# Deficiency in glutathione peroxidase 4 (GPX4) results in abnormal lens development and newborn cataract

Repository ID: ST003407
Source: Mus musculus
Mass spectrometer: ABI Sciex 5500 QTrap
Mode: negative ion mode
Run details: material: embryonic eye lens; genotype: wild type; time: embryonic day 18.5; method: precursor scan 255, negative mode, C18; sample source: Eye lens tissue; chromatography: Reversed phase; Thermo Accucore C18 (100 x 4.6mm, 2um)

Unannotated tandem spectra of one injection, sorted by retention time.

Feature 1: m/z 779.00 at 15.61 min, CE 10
(255.23,1.000),(301.02,0.240),(332.91,0.170),(386.99,0.158),(448.94,0.263),(454.89,0.140),(458.94,0.152),(480.25,0.497),(511.00,0.158),(534.96,0.205),(558.91,0.158),(578.88,0.164),(594.93,0.164),(598.89,0.234),(634.87,0.222),(659.27,0.187),(698.87,0.363),(718.39,0.222),(719.37,0.608),(738.95,0.152),(758.85,0.164),(778.89,0.620)

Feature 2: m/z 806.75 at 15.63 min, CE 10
(255.22,0.473),(283.28,0.171),(306.98,0.049),(368.98,0.098),(407.65,0.037),(425.94,0.041),(470.86,0.057),(480.16,0.073),(508.21,0.392),(536.89,0.045),(562.87,0.073),(574.89,0.057),(620.87,0.155),(622.84,0.049),(626.83,0.053),(666.87,0.159),(682.87,0.090),(686.91,0.049),(746.36,1.000),(746.89,0.053),(786.94,0.057),(806.81,0.110)

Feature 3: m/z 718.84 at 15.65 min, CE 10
(255.21,0.540),(318.93,0.860),(376.99,0.280),(379.00,0.760),(392.91,0.300),(428.96,0.300),(449.05,0.240),(459.03,0.280),(473.00,0.280),(486.80,0.360),(490.95,0.780),(512.96,0.260),(514.92,0.320),(534.88,0.460),(552.90,0.840),(594.84,0.360),(598.93,1.000),(618.95,0.440),(658.85,0.560),(678.87,1.000),(698.86,0.480),(718.83,0.920)

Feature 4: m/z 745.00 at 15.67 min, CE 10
(400.99,0.241),(417.02,0.190),(428.95,0.368),(434.94,0.213),(450.90,0.218),(496.95,0.270),(498.95,0.184),(500.90,0.236),(518.87,0.184),(520.84,0.241),(536.94,0.322),(538.90,0.281),(560.88,0.374),(564.92,0.184),(618.85,0.172),(624.87,0.172),(664.91,0.391),(684.86,0.287),(704.87,0.241),(724.87,0.443),(744.91,1.000),(745.35,0.190)

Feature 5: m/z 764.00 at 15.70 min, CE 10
(255.24,0.289),(377.21,0.212),(380.10,0.558),(405.23,0.244),(407.24,0.314),(414.01,0.333),(431.92,0.224),(466.23,1.000),(499.91,0.199),(519.87,0.212),(535.85,0.192),(539.96,0.359),(559.89,0.218),(563.55,0.256),(600.00,0.224),(603.92,0.256),(643.94,0.301),(683.85,0.205),(704.43,0.718),(717.43,0.539),(743.81,0.372),(763.87,0.660)

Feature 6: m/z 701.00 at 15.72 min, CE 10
(337.04,0.148),(361.99,0.215),(416.91,0.155),(430.95,0.162),(432.94,0.158),(434.96,0.151),(476.92,0.232),(478.87,0.172),(496.90,0.359),(512.95,0.148),(516.87,0.225),(536.93,0.324),(556.96,0.232),(560.91,0.313),(580.88,0.225),(596.94,0.208),(600.92,0.162),(620.88,0.384),(640.93,0.366),(660.86,0.271),(680.90,0.373),(700.90,1.000)

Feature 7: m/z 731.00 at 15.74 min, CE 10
(305.02,0.306),(307.00,0.257),(327.02,0.250),(346.93,0.243),(398.87,0.222),(403.09,0.472),(439.00,0.215),(440.95,0.319),(458.96,0.347),(462.88,0.243),(478.98,0.285),(484.91,0.250),(486.92,0.486),(498.97,0.264),(524.89,0.306),(526.89,0.299),(626.82,0.264),(630.86,0.583),(650.89,0.375),(670.91,0.556),(710.88,0.500),(730.86,1.000)

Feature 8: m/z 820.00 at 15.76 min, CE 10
(347.95,0.333),(362.20,0.333),(387.00,0.370),(392.85,0.333),(408.94,0.500),(425.91,0.481),(453.85,0.333),(507.96,0.407),(513.89,0.333),(522.95,0.278),(546.00,0.333),(586.08,0.389),(593.92,0.426),(607.86,0.370),(617.83,0.296),(635.99,0.463),(639.85,0.333),(655.77,0.333),(695.85,0.389),(779.92,0.315),(799.81,1.000),(819.90,0.907)

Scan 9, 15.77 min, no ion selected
(320.50,0.221),(341.62,0.042),(354.32,0.046),(358.89,0.275),(370.75,0.046),(375.83,0.054),(384.60,0.112),(399.00,0.058),(419.21,0.104),(506.67,0.083),(645.88,0.075),(691.00,0.092),(718.75,0.363),(731.00,0.238),(745.31,0.171),(764.73,0.075),(769.00,0.100),(778.88,1.000),(790.69,0.071),(797.00,0.062),(806.00,0.804),(833.29,0.058)

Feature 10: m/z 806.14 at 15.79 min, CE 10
(255.24,0.556),(283.28,0.202),(307.00,0.047),(453.93,0.034),(467.88,0.036),(500.05,0.039),(508.23,0.584),(511.93,0.070),(517.89,0.031),(525.87,0.031),(526.94,0.039),(542.03,0.059),(555.99,0.049),(665.97,0.047),(705.86,0.103),(725.86,0.047),(745.90,0.031),(746.43,1.000),(766.09,0.114),(805.85,0.114)

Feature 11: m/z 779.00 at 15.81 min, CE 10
(255.24,1.000),(256.25,0.209),(307.01,0.200),(376.91,0.190),(409.01,0.190),(416.96,0.181),(418.95,0.248),(444.92,0.209),(478.90,0.200),(481.25,0.171),(488.92,0.238),(543.00,0.200),(554.93,0.152),(558.90,0.305),(574.94,0.209),(659.01,0.152),(670.90,0.229),(718.35,0.305),(719.44,0.409),(758.84,0.200),(778.81,0.162),(779.08,0.276)

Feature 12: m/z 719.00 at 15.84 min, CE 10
(359.08,0.131),(360.99,0.163),(366.97,0.167),(380.93,0.224),(429.01,0.147),(430.90,0.143),(446.15,0.184),(450.99,0.139),(474.88,0.298),(494.95,0.261),(514.92,0.261),(528.90,0.155),(530.94,0.216),(534.93,0.237),(554.85,0.180),(578.86,0.139),(592.87,0.180),(596.84,0.171),(658.89,0.216),(678.89,0.465),(698.85,0.302),(718.90,1.000)

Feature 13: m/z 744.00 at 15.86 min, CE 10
(281.25,0.469),(361.89,0.288),(377.09,0.244),(383.96,0.181),(390.00,0.225),(393.94,0.225),(459.95,0.225),(499.93,0.219),(507.93,0.350),(515.98,0.288),(523.91,0.181),(539.92,0.475),(541.98,0.206),(595.88,0.213),(599.87,0.200),(615.86,0.269),(639.94,0.238),(663.90,0.544),(683.91,0.256),(703.99,0.219),(723.87,0.544),(743.87,1.000)

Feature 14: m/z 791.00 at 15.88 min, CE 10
(255.26,0.390),(302.88,0.195),(353.16,0.374),(394.92,0.325),(420.98,0.195),(436.96,0.211),(447.06,0.244),(492.30,1.000),(506.98,0.211),(566.88,0.569),(583.00,0.252),(642.88,0.260),(646.84,0.480),(650.93,0.358),(664.84,0.276),(670.86,0.203),(690.85,0.317),(730.41,0.252),(730.86,0.301),(731.34,0.642),(770.90,0.285),(790.85,0.488)

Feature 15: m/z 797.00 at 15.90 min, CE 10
(468.91,0.298),(492.93,0.282),(496.95,0.403),(498.89,0.387),(506.94,0.323),(512.94,0.266),(536.88,0.274),(570.90,0.323),(572.96,0.363),(576.92,0.427),(592.90,0.814),(596.94,0.484),(610.83,0.444),(612.85,0.274),(656.93,0.403),(676.90,0.557),(692.89,0.290),(696.85,0.548),(716.90,0.395),(756.85,0.331),(776.93,0.557),(796.88,1.000)

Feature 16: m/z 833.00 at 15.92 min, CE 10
(281.24,0.368),(283.26,0.209),(309.27,1.000),(340.95,0.092),(389.20,0.110),(410.06,0.098),(424.89,0.086),(430.90,0.209),(459.92,0.110),(482.81,0.104),(490.96,0.160),(498.90,0.141),(508.26,0.423),(526.91,0.147),(588.86,0.117),(608.90,0.245),(628.87,0.129),(646.85,0.098),(692.95,0.258),(772.45,0.767),(773.38,0.356),(832.78,0.203)

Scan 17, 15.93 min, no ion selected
(321.00,0.126),(342.43,0.120),(358.89,0.367),(380.80,0.096),(388.00,0.090),(399.57,0.060),(405.45,0.060),(439.00,0.163),(452.60,0.108),(463.25,0.048),(612.12,0.096),(649.43,0.114),(678.82,0.060),(700.40,0.072),(718.05,0.259),(731.00,0.084),(746.07,0.163),(750.26,0.078),(778.32,0.982),(791.00,0.217),(805.60,1.000),(832.57,0.078)

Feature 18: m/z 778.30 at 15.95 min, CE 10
(255.24,1.000),(337.00,0.054),(370.00,0.036),(435.92,0.036),(456.94,0.039),(462.26,0.122),(480.20,0.767),(503.90,0.054),(507.85,0.036),(677.86,0.036),(689.85,0.036),(717.95,0.102),(718.37,0.919),(757.90,0.051)

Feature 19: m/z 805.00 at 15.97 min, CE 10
(255.26,0.578),(281.19,0.531),(319.04,0.250),(323.94,0.281),(412.90,0.391),(470.89,0.547),(474.94,0.281),(480.20,0.250),(506.29,0.266),(508.96,0.359),(528.90,0.422),(560.87,0.359),(570.94,0.281),(600.92,0.375),(636.91,0.422),(664.89,0.812),(684.84,0.391),(744.44,0.562),(745.45,1.000),(764.88,0.297),(784.80,0.672),(804.90,0.562)

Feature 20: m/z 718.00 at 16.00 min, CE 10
(255.24,0.652),(331.02,0.169),(377.95,0.206),(415.87,0.169),(441.98,0.172),(455.92,0.202),(493.94,0.172),(503.97,0.169),(511.95,0.165),(513.95,0.180),(533.90,0.187),(557.95,0.236),(577.86,0.236),(593.86,0.172),(597.89,0.277),(617.82,0.217),(637.97,0.255),(657.86,0.502),(677.93,0.438),(697.91,0.322),(717.89,1.000),(718.40,0.187)

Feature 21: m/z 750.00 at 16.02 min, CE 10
(327.89,0.264),(379.94,0.308),(380.90,0.297),(432.99,0.417),(463.87,0.308),(472.98,0.264),(485.92,0.286),(499.92,0.396),(501.95,0.352),(505.87,0.297),(517.86,0.363),(529.96,0.275),(538.10,0.428),(543.86,0.264),(583.92,0.264),(609.98,0.275),(624.03,0.297),(629.89,0.275),(649.92,0.330),(709.90,0.505),(729.90,0.824),(749.92,1.000)

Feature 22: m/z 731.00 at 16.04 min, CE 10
(364.97,0.137),(406.96,0.146),(438.91,0.134),(442.92,0.195),(448.95,0.192),(454.86,0.172),(458.96,0.181),(460.96,0.143),(462.93,0.166),(477.00,0.140),(506.89,0.178),(526.86,0.417),(544.90,0.157),(566.89,0.251),(570.91,0.257),(590.88,0.155),(610.88,0.277),(630.91,0.224),(670.87,0.268),(690.86,0.260),(710.86,0.245),(730.88,1.000)

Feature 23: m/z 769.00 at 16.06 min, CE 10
(432.96,0.254),(484.91,0.292),(494.93,0.318),(502.86,0.295),(520.90,0.288),(524.88,0.269),(544.91,0.348),(549.08,0.250),(554.91,0.277),(564.86,0.269),(584.98,0.295),(602.93,0.250),(608.86,0.375),(624.90,0.299),(628.87,0.299),(648.97,0.436),(668.89,0.299),(688.87,0.508),(708.90,0.307),(728.87,0.405),(748.88,0.409),(768.87,1.000)

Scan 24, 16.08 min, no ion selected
(318.43,0.142),(343.07,0.118),(358.66,0.488),(365.18,0.047),(379.50,0.076),(384.70,0.052),(398.92,0.043),(402.73,0.066),(427.00,0.043),(472.00,0.038),(488.80,0.038),(538.00,0.085),(633.74,0.062),(675.43,0.047),(700.91,0.085),(718.50,0.299),(730.76,0.066),(744.28,0.133),(750.76,0.033),(778.97,0.564),(791.08,0.204),(806.46,1.000)

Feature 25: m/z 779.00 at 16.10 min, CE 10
(255.25,1.000),(325.05,0.487),(384.90,0.461),(387.00,0.539),(431.13,0.539),(469.95,0.539),(480.24,0.769),(486.91,0.641),(489.02,0.539),(494.86,0.667),(515.92,0.667),(550.83,0.436),(574.86,0.436),(594.85,0.513),(598.92,0.461),(614.97,0.820),(678.85,0.615),(718.40,0.436),(718.88,0.795),(738.92,0.487),(758.87,0.744),(778.85,0.795)

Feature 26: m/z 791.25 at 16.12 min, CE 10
(255.23,0.415),(378.97,0.257),(405.06,0.276),(406.92,0.283),(419.02,0.342),(434.94,0.303),(438.92,0.250),(492.26,0.553),(493.29,1.000),(518.90,0.250),(526.92,0.329),(546.86,0.329),(568.82,0.276),(586.90,0.283),(604.92,0.257),(606.86,0.428),(670.88,0.309),(710.90,0.322),(731.43,0.770),(750.84,0.566),(770.93,0.612),(790.97,0.546)

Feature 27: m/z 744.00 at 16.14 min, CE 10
(255.19,0.172),(281.26,0.284),(324.03,0.177),(392.87,0.195),(403.08,0.160),(424.00,0.213),(479.96,0.219),(491.94,0.195),(499.86,0.160),(510.90,0.154),(537.87,0.183),(539.90,0.260),(541.88,0.195),(549.90,0.237),(559.94,0.195),(580.03,0.201),(583.88,0.249),(623.98,0.154),(683.88,0.385),(703.86,0.260),(723.89,0.402),(743.88,1.000)

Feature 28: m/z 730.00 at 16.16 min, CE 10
(341.94,0.256),(435.00,0.227),(457.88,0.193),(485.91,0.335),(487.93,0.295),(492.27,0.170),(501.90,0.159),(503.92,0.188),(505.88,0.295),(523.90,0.267),(540.83,0.216),(563.88,0.199),(569.85,0.165),(589.91,0.216),(605.98,0.233),(609.90,0.165),(629.96,0.216),(669.86,0.205),(685.84,0.222),(689.91,0.261),(709.91,0.330),(729.88,1.000)

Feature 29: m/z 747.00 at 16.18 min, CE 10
(299.35,0.197),(301.11,0.221),(367.02,0.188),(374.95,0.238),(402.93,0.188),(430.85,0.221),(454.94,0.238),(462.99,0.238),(471.82,0.221),(474.85,0.188),(481.00,0.180),(482.90,0.213),(492.95,0.213),(502.92,0.459),(522.88,0.541),(542.86,0.238),(562.89,0.238),(586.93,0.353),(626.94,0.197),(687.09,0.221),(726.91,0.410),(746.89,1.000)

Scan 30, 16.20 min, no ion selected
(316.00,0.033),(322.60,0.132),(334.64,0.041),(342.18,0.306),(358.83,0.289),(369.75,0.091),(381.00,0.198),(386.20,0.033),(400.00,0.215),(426.00,0.314),(449.40,0.050),(471.90,0.165),(504.00,0.033),(704.50,0.033),(718.49,0.256),(731.44,0.107),(745.20,0.620),(763.33,0.165),(778.43,0.958),(791.23,0.157),(805.64,1.000)

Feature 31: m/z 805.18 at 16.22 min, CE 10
(256.20,0.291),(281.23,0.312),(282.20,0.177),(339.08,0.170),(343.04,0.192),(375.04,0.248),(421.15,0.192),(449.00,0.170),(464.91,0.177),(481.15,0.284),(486.97,0.213),(494.86,0.312),(498.98,0.177),(520.86,0.163),(584.92,0.298),(600.85,0.241),(640.91,0.199),(704.83,0.298),(744.86,0.418),(745.39,1.000),(784.86,0.347),(804.84,0.426)

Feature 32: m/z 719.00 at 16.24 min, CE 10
(390.95,0.190),(406.99,0.197),(409.00,0.197),(446.89,0.312),(464.91,0.271),(468.95,0.238),(474.88,0.182),(494.94,0.182),(514.89,0.368),(532.88,0.178),(534.92,0.435),(554.89,0.253),(558.92,0.204),(578.95,0.349),(592.89,0.186),(598.88,0.331),(618.89,0.286),(638.90,0.521),(658.88,0.606),(678.84,0.394),(698.88,0.282),(718.83,1.000)

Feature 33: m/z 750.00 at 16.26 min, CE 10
(321.54,0.163),(378.93,0.370),(437.03,0.136),(449.91,0.212),(456.85,0.147),(478.06,0.152),(483.93,0.147),(485.97,0.364),(515.91,0.158),(521.08,0.130),(545.92,0.245),(583.93,0.212),(609.88,0.168),(625.80,0.130),(629.88,0.190),(649.87,0.245),(669.87,0.293),(689.91,0.304),(690.34,0.196),(709.95,0.413),(729.87,0.304),(749.94,1.000)

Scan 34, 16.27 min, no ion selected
(300.88,0.144),(315.00,0.255),(322.64,0.222),(341.12,0.091),(346.17,0.183),(354.15,0.242),(359.29,0.307),(379.00,0.137),(404.78,0.307),(428.00,0.078),(444.88,0.091),(513.14,0.078),(522.12,0.078),(689.57,0.065),(704.83,0.059),(719.04,0.268),(732.75,0.091),(744.83,0.503),(779.07,0.686),(791.54,0.222),(806.42,1.000),(858.75,0.098)

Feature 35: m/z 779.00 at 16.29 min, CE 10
(255.25,1.000),(298.90,0.232),(301.00,0.253),(331.07,0.253),(376.95,0.253),(470.97,0.310),(482.93,0.225),(492.89,0.246),(514.93,0.408),(534.93,0.416),(555.00,0.380),(558.93,0.232),(570.89,0.310),(574.91,0.275),(594.96,0.465),(598.85,0.225),(718.40,0.268),(718.87,0.366),(719.40,0.528),(738.80,0.239),(758.85,0.542),(778.86,0.922)

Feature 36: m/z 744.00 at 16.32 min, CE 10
(281.27,0.474),(326.08,0.258),(353.99,0.371),(370.03,0.309),(410.92,0.371),(419.95,0.309),(423.95,0.423),(432.02,0.536),(433.92,0.320),(453.96,0.464),(455.93,0.258),(467.87,0.268),(539.94,0.351),(575.96,0.423),(599.93,0.495),(624.00,0.773),(635.96,0.330),(663.98,0.619),(683.88,0.649),(723.96,0.289),(743.92,1.000),(744.38,0.268)

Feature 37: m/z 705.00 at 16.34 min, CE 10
(372.99,0.375),(418.97,0.274),(460.90,0.406),(480.94,0.402),(488.89,0.315),(500.94,0.311),(511.15,0.562),(518.93,0.479),(524.98,0.274),(536.89,0.438),(540.90,0.301),(544.87,0.283),(564.89,0.279),(580.94,0.361),(584.91,0.516),(585.19,0.744),(604.92,0.566),(624.84,0.324),(644.87,0.539),(664.89,0.689),(684.87,0.461),(704.90,1.000)

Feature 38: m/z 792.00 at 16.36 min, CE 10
(255.20,0.398),(309.99,0.269),(345.00,0.222),(375.98,0.222),(418.00,0.306),(444.83,0.222),(492.23,0.315),(493.25,0.602),(494.27,0.269),(505.90,0.222),(507.90,0.241),(535.85,0.204),(561.99,0.250),(571.95,0.278),(667.81,0.213),(671.91,0.287),(691.91,0.472),(711.99,0.380),(731.37,0.509),(732.01,0.704),(771.90,0.370),(791.84,1.000)

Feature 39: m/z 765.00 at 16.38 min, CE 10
(317.10,0.417),(392.90,0.243),(395.14,0.243),(410.85,0.243),(450.92,0.311),(452.99,0.330),(478.88,0.417),(488.97,0.330),(492.89,0.311),(500.91,0.243),(518.92,0.573),(560.90,0.417),(575.93,0.301),(580.94,0.427),(584.89,0.447),(620.93,0.388),(644.87,0.427),(684.84,0.243),(704.87,0.699),(724.85,0.340),(744.93,0.660),(764.90,1.000)

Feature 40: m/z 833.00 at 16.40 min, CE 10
(281.23,0.260),(309.29,0.831),(328.96,0.169),(363.02,0.249),(373.05,0.169),(404.92,0.169),(478.90,0.158),(506.97,0.322),(508.24,0.322),(540.93,0.350),(558.96,0.164),(582.97,0.249),(606.90,0.203),(608.94,0.169),(668.85,0.198),(688.87,0.209),(732.89,0.181),(772.47,1.000),(773.43,0.435),(792.76,0.316),(812.89,0.169),(832.85,0.192)

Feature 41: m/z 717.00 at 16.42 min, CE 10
(357.00,0.580),(373.04,0.536),(406.89,0.333),(432.95,0.348),(436.92,0.304),(450.99,0.319),(452.95,0.928),(476.96,0.406),(483.10,0.435),(488.95,0.435),(490.93,0.652),(516.95,0.478),(530.91,0.594),(532.88,0.406),(572.92,0.348),(596.83,0.319),(610.93,0.464),(616.91,0.391),(636.92,0.362),(676.86,0.493),(696.92,0.638),(716.94,1.000)

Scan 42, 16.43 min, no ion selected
(301.50,0.030),(314.50,0.045),(323.73,0.135),(341.00,0.105),(359.40,0.466),(374.00,0.068),(383.40,0.045),(398.25,0.060),(403.44,0.090),(417.60,0.188),(423.00,0.090),(445.36,0.038),(471.20,0.120),(575.00,0.180),(719.05,0.331),(730.43,0.098),(752.86,0.105),(768.71,0.135),(778.84,1.000),(791.07,0.241),(805.73,0.594),(832.00,0.045)

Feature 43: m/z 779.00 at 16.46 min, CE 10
(255.22,0.680),(342.95,0.271),(347.04,0.344),(384.95,0.246),(464.90,0.410),(480.22,0.262),(487.13,0.279),(498.92,0.238),(526.84,0.394),(532.95,0.279),(534.88,0.246),(552.93,0.295),(554.91,0.361),(573.02,0.459),(614.90,0.418),(698.83,0.238),(718.91,0.303),(719.37,0.549),(738.86,0.303),(739.01,0.246),(758.89,1.000),(778.88,0.721)

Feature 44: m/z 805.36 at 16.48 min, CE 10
(255.24,0.223),(256.42,0.136),(281.16,0.126),(282.21,0.214),(299.06,0.379),(306.96,0.087),(313.11,0.087),(381.04,0.107),(392.87,0.117),(396.93,0.126),(416.90,0.117),(454.99,0.155),(468.89,0.117),(480.37,0.223),(488.88,0.117),(507.26,0.136),(523.10,0.117),(546.93,0.165),(600.88,0.175),(624.82,0.175),(725.01,0.427),(745.40,1.000)

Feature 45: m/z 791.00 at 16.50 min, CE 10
(255.24,0.316),(321.11,0.193),(403.95,0.251),(442.89,0.199),(458.94,0.339),(460.99,0.281),(464.95,0.322),(492.24,0.854),(493.35,0.310),(526.94,0.246),(530.91,0.205),(538.90,0.211),(546.93,0.427),(564.95,0.205),(650.85,0.433),(660.84,0.199),(670.85,0.257),(710.86,0.251),(730.43,0.450),(730.88,0.199),(770.82,0.327),(790.89,1.000)

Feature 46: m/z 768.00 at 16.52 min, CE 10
(317.05,0.312),(340.10,0.590),(369.00,0.312),(386.05,0.328),(413.05,0.426),(413.89,0.361),(430.83,0.295),(433.85,0.344),(441.88,0.524),(471.88,0.312),(506.00,0.639),(523.89,0.394),(567.88,0.328),(603.90,0.492),(609.85,0.443),(648.03,0.639),(667.94,0.853),(687.86,0.853),(719.85,0.344),(727.83,0.656),(747.91,1.000),(767.86,0.574)

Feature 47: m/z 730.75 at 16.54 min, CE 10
(327.05,0.271),(346.98,0.175),(386.98,0.257),(390.92,0.267),(420.93,0.267),(424.90,0.250),(441.00,0.216),(506.94,0.240),(524.91,0.301),(526.92,0.712),(546.89,0.366),(550.87,0.223),(566.91,0.226),(586.90,0.178),(590.96,0.243),(610.89,0.360),(630.86,0.336),(650.91,0.178),(670.85,0.360),(690.90,0.435),(710.86,0.493),(730.87,1.000)

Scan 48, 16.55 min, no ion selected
(314.91,0.132),(322.80,0.198),(340.81,0.118),(358.97,0.603),(362.12,0.044),(368.00,0.110),(384.64,0.177),(394.91,0.132),(398.80,0.059),(441.25,0.191),(463.00,0.154),(491.00,0.110),(554.00,0.213),(563.40,0.044),(718.64,0.272),(744.14,0.110),(751.29,0.066),(778.78,1.000),(792.00,0.088),(805.56,0.765),(841.85,0.037)

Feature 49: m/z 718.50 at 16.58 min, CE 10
(255.28,1.000),(319.17,0.169),(324.99,0.154),(341.05,0.185),(424.90,0.185),(438.98,0.185),(450.01,0.385),(480.23,0.231),(493.01,0.261),(494.98,0.261),(514.97,0.169),(532.95,0.185),(554.90,0.415),(578.74,0.261),(594.91,0.708),(598.85,0.369),(618.88,0.308),(638.85,0.215),(698.01,0.246),(718.27,0.231),(718.44,0.400),(718.89,0.908)

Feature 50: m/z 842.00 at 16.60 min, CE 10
(304.94,0.295),(380.94,0.426),(390.02,0.394),(396.05,0.295),(429.98,0.639),(464.89,0.410),(465.80,0.443),(502.05,0.295),(515.91,0.377),(549.91,0.328),(578.03,0.328),(592.00,0.344),(595.96,0.328),(613.85,0.344),(637.97,0.394),(673.84,0.361),(701.89,0.394),(721.89,0.524),(801.89,0.344),(821.85,0.738),(841.89,1.000),(842.21,0.361)

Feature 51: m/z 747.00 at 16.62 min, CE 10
(406.93,0.225),(420.96,0.280),(423.00,0.257),(428.92,0.234),(442.98,0.197),(462.95,0.225),(464.98,0.202),(482.88,0.229),(502.85,0.248),(518.90,0.289),(522.86,0.206),(526.87,0.229),(542.89,0.519),(560.91,0.326),(562.88,0.252),(582.83,0.261),(606.96,0.339),(626.97,0.261),(646.94,0.312),(686.89,0.211),(726.89,0.454),(746.88,1.000)

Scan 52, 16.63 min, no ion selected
(302.69,0.109),(321.80,0.188),(338.75,0.109),(354.79,0.141),(359.09,0.367),(388.82,0.047),(392.75,0.062),(402.40,0.062),(436.60,0.047),(447.28,0.484),(465.40,0.125),(506.09,0.320),(561.00,0.094),(570.60,0.117),(703.25,0.117),(718.80,0.125),(747.18,0.328),(762.22,0.406),(778.88,1.000),(790.64,0.078),(795.00,0.062),(805.27,0.977)

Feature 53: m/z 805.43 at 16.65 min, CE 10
(255.22,0.392),(281.25,0.272),(282.25,0.101),(392.95,0.082),(395.09,0.177),(442.96,0.076),(460.95,0.152),(474.89,0.146),(480.18,0.120),(480.92,0.076),(481.13,0.095),(507.27,0.133),(527.85,0.095),(532.90,0.114),(540.91,0.165),(578.95,0.114),(583.89,0.089),(598.94,0.082),(628.95,0.101),(684.85,0.146),(745.40,1.000),(745.97,0.127)

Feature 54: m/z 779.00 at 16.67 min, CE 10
(255.20,0.420),(414.85,0.322),(438.91,0.268),(448.87,0.250),(474.89,0.295),(476.94,0.348),(494.90,0.295),(504.85,0.375),(552.95,0.286),(572.93,0.384),(574.98,0.259),(614.98,0.339),(619.03,0.286),(638.83,0.259),(658.85,0.232),(678.85,0.232),(718.40,0.295),(718.86,0.357),(719.41,0.428),(738.87,0.312),(758.84,0.286),(778.86,1.000)

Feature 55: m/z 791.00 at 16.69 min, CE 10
(255.22,0.582),(319.03,0.430),(447.01,0.523),(450.10,0.488),(452.86,0.395),(474.17,0.488),(474.92,0.512),(492.25,0.768),(498.85,0.546),(502.97,0.709),(518.87,0.395),(522.95,0.395),(540.85,0.500),(546.89,0.546),(586.95,0.849),(604.96,0.395),(684.95,0.395),(730.78,0.616),(750.84,0.384),(770.87,0.616),(771.35,0.628),(790.96,1.000)

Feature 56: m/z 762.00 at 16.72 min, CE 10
(387.23,0.233),(405.21,0.468),(405.54,0.070),(406.22,0.094),(418.00,0.070),(445.86,0.068),(447.99,0.068),(451.90,0.067),(477.94,0.108),(531.04,0.070),(557.89,0.133),(597.87,0.100),(601.88,0.083),(641.95,0.084),(661.95,0.113),(681.84,0.092),(701.90,0.156),(715.46,1.000),(716.47,0.386),(721.92,0.179),(741.91,0.127),(761.85,0.219)

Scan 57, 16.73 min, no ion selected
(322.43,0.221),(340.00,0.116),(359.20,0.295),(364.00,0.084),(379.00,0.158),(390.76,0.074),(398.56,0.253),(409.87,0.137),(424.60,0.063),(440.73,0.484),(512.33,0.168),(530.36,0.053),(556.00,0.316),(629.60,0.063),(690.20,0.042),(717.88,0.495),(729.40,0.063),(735.50,0.168),(745.44,0.126),(778.85,0.937),(793.88,0.063),(806.32,1.000)

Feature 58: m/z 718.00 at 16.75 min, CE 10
(255.22,0.217),(374.95,0.201),(393.95,0.250),(413.88,0.147),(427.85,0.147),(443.90,0.163),(469.86,0.152),(471.88,0.158),(473.90,0.185),(480.30,0.147),(531.98,0.217),(537.91,0.158),(553.90,0.158),(557.92,0.201),(571.94,0.174),(577.87,0.185),(597.89,0.266),(617.95,0.582),(657.90,0.348),(677.81,0.185),(697.93,0.288),(717.89,1.000)

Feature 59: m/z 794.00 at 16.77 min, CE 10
(306.10,0.174),(328.00,0.223),(408.98,0.207),(419.00,0.174),(423.00,0.149),(457.97,0.339),(466.15,0.165),(475.90,0.182),(503.85,0.223),(529.90,0.215),(591.09,0.198),(593.99,0.165),(609.90,0.198),(613.79,0.198),(633.92,0.223),(648.11,0.240),(673.83,0.215),(713.95,0.281),(733.81,0.479),(748.07,0.264),(754.20,0.165),(793.91,1.000)

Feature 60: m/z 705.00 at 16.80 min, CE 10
(365.08,0.224),(402.96,0.194),(422.92,0.184),(434.94,0.271),(441.00,0.189),(460.95,0.265),(478.89,0.291),(480.92,0.316),(496.89,0.240),(500.91,0.291),(511.19,0.326),(514.90,0.184),(518.90,0.189),(520.94,0.398),(580.93,0.439),(585.16,0.275),(604.90,0.260),(624.85,0.245),(644.93,0.393),(664.84,0.505),(684.89,0.714),(704.85,1.000)

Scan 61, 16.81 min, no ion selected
(301.50,0.061),(314.78,0.071),(319.40,0.151),(339.32,0.182),(342.65,0.192),(359.25,0.768),(362.00,0.051),(393.21,0.364),(405.25,0.333),(419.18,0.101),(454.00,0.081),(468.00,0.081),(580.20,0.081),(652.24,0.071),(689.50,0.242),(704.64,0.172),(716.56,0.283),(745.06,0.323),(763.57,0.192),(778.94,0.727),(791.53,0.232),(805.75,1.000)

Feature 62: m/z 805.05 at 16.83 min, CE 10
(255.22,0.348),(417.05,0.304),(426.89,0.348),(452.90,0.406),(470.95,0.304),(500.96,0.478),(514.90,0.304),(534.88,0.348),(536.89,0.478),(540.95,0.304),(544.75,0.348),(560.95,0.565),(572.83,0.319),(580.83,0.667),(620.87,0.348),(659.21,0.522),(701.02,0.377),(724.84,0.362),(744.92,0.348),(745.33,1.000),(784.90,0.638),(805.00,0.594)

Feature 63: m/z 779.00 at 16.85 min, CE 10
(255.20,0.454),(368.95,0.381),(370.90,0.340),(401.07,0.299),(422.90,0.309),(456.94,0.392),(465.00,0.412),(473.01,0.309),(480.19,0.299),(481.95,0.340),(488.94,0.392),(528.90,0.320),(534.93,0.752),(551.00,0.299),(554.96,0.701),(574.85,0.340),(586.88,0.371),(594.84,0.773),(719.42,0.701),(738.80,0.309),(758.92,0.320),(778.90,1.000)
